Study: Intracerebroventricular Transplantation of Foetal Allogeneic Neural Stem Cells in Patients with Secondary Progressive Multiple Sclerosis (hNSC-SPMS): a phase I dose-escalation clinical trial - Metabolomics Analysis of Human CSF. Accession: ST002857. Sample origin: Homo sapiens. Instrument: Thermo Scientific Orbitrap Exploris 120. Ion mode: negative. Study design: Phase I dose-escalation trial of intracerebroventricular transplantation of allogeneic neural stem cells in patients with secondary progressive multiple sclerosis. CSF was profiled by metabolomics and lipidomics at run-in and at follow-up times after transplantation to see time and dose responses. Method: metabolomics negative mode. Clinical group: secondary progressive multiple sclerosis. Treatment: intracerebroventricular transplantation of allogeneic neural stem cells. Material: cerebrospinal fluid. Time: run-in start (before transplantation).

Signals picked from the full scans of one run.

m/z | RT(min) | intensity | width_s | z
725.087 | 2.64 | 1.5e6 | 1 | 1
779.116 | 2.64 | 4.7e6 | 5 | -
781.113 | 2.64 | 3.7e6 | 5 | 1
695.312 | 2.64 | 2.0e6 | 1 | 1
239.202 | 2.65 | 1.7e6 | 1 | 1
803.160 | 2.65 | 1.5e6 | 5 | 1
780.116 | 2.65 | 3.1e6 | 5 | -
746.137 | 2.65 | 2.4e6 | 8 | 1
806.135 | 2.65 | 1.6e6 | 5 | 1
599.060 | 2.67 | 2.6e6 | 2 | 1
387.061 | 2.67 | 2.3e6 | 1 | 1
671.100 | 2.68 | 2.2e7 | 1 | 1
707.076 | 2.68 | 5.9e6 | 1 | 1
734.095 | 2.68 | 2.6e6 | 1 | 1
311.099 | 2.68 | 8.6e7 | 2 | 1
371.120 | 2.68 | 7.0e7 | 2 | 1
312.098 | 2.68 | 1.4e7 | 2 | 1
533.156 | 2.68 | 9.0e6 | 2 | 1
461.116 | 2.68 | 5.9e6 | 2 | 1
141.017 | 2.68 | 5.6e6 | 2 | 1
155.002 | 2.68 | 2.9e6 | 1 | -
357.105 | 2.68 | 2.4e6 | 2 | 1
239.078 | 2.68 | 1.5e6 | 2 | 1
623.206 | 2.68 | 1.4e6 | 2 | 1
347.076 | 2.69 | 1.6e6 | 2 | -
132.868 | 2.69 | 1.9e6 | 6 | -
821.117 | 2.69 | 1.5e6 | 3 | 1
299.026 | 2.70 | 5.4e6 | 2 | 1
671.100 | 2.71 | 1.5e7 | 2 | 1
707.076 | 2.71 | 7.1e6 | 2 | 1
734.096 | 2.71 | 2.2e6 | 2 | 1
731.121 | 2.71 | 1.8e6 | 1 | 1
375.275 | 2.73 | 2.0e6 | 1 | 1
227.202 | 2.74 | 1.0e7 | 1 | 1
557.497 | 2.74 | 1.6e6 | 1 | 1
743.139 | 2.74 | 1.1e7 | 12 | 1
869.165 | 2.74 | 2.9e6 | 5 | 1
371.066 | 2.75 | 4.7e6 | 2 | -
299.026 | 2.75 | 3.5e6 | 2 | -
597.081 | 2.76 | 1.8e6 | 1 | 1
223.028 | 2.77 | 1.4e7 | 3 | 1
581.104 | 2.77 | 1.4e7 | 1 | 1
557.060 | 2.77 | 7.9e6 | 1 | 1
240.059 | 2.77 | 5.3e6 | 3 | 1
521.083 | 2.77 | 4.5e6 | 1 | 1
241.056 | 2.77 | 3.5e6 | 3 | -
297.047 | 2.77 | 2.9e6 | 3 | 1
867.187 | 2.77 | 2.4e6 | 3 | -
91.022 | 2.77 | 2.4e6 | 3 | -
240.063 | 2.77 | 2.3e6 | 3 | -
584.079 | 2.77 | 2.1e6 | 1 | 1
224.028 | 2.77 | 2.1e6 | 3 | 1
314.078 | 2.77 | 2.1e6 | 3 | 1
633.058 | 2.77 | 1.8e6 | 1 | 1
567.088 | 2.77 | 1.7e6 | 1 | 1
869.186 | 2.77 | 1.7e6 | 2 | -
315.075 | 2.77 | 1.6e6 | 3 | -
519.104 | 2.77 | 1.5e6 | 6 | -
447.064 | 2.77 | 3.6e7 | 1 | 1
573.091 | 2.77 | 1.3e7 | 1 | 1
600.110 | 2.77 | 4.2e6 | 1 | 1
375.024 | 2.77 | 4.1e6 | 1 | 1
537.114 | 2.77 | 3.3e6 | 1 | 1
523.062 | 2.77 | 2.0e6 | 1 | -
461.116 | 2.79 | 3.4e8 | 2 | 1
497.093 | 2.79 | 2.7e8 | 2 | 1
521.137 | 2.79 | 1.0e8 | 2 | 1
524.112 | 2.79 | 5.2e7 | 2 | 1
507.121 | 2.79 | 3.6e7 | 2 | 1
501.086 | 2.79 | 2.2e7 | 2 | 1
389.077 | 2.79 | 6.3e6 | 2 | 1
504.122 | 2.79 | 3.5e6 | 2 | 1
815.179 | 2.79 | 2.7e6 | 1 | 1
543.119 | 2.79 | 1.9e6 | 2 | 1
833.189 | 2.79 | 1.7e6 | 1 | 1
923.239 | 2.80 | 8.5e7 | 1 | 1
465.109 | 2.80 | 5.2e6 | 2 | 1
575.109 | 2.80 | 1.4e6 | 2 | 1
715.341 | 2.80 | 1.8e6 | 1 | 1
158.939 | 2.80 | 1.7e6 | 3 | -
707.076 | 2.81 | 3.3e6 | 1 | 1
503.083 | 2.81 | 1.5e6 | 2 | -
671.100 | 2.81 | 9.0e6 | 1 | 1
253.217 | 2.81 | 5.2e6 | 1 | 1
734.095 | 2.81 | 2.1e6 | 1 | 1
583.495 | 2.82 | 3.2e6 | 1 | 1
311.099 | 2.82 | 2.0e6 | 3 | -
389.291 | 2.82 | 1.4e8 | 1 | 1
365.246 | 2.82 | 4.4e7 | 2 | 1
375.275 | 2.82 | 1.5e7 | 1 | 1
372.276 | 2.82 | 1.6e6 | 1 | 1
659.027 | 2.83 | 1.5e6 | 2 | 1
894.206 | 2.83 | 1.5e6 | 2 | 1
593.122 | 2.84 | 1.2e7 | 2 | 1
867.187 | 2.84 | 4.4e6 | 4 | 1
390.313 | 2.84 | 3.0e6 | 3 | -
653.144 | 2.84 | 3.6e6 | 2 | 1
629.099 | 2.84 | 2.0e6 | 1 | 1
149.010 | 2.85 | 2.1e6 | 3 | -
116.929 | 2.86 | 5.7e7 | 4 | -
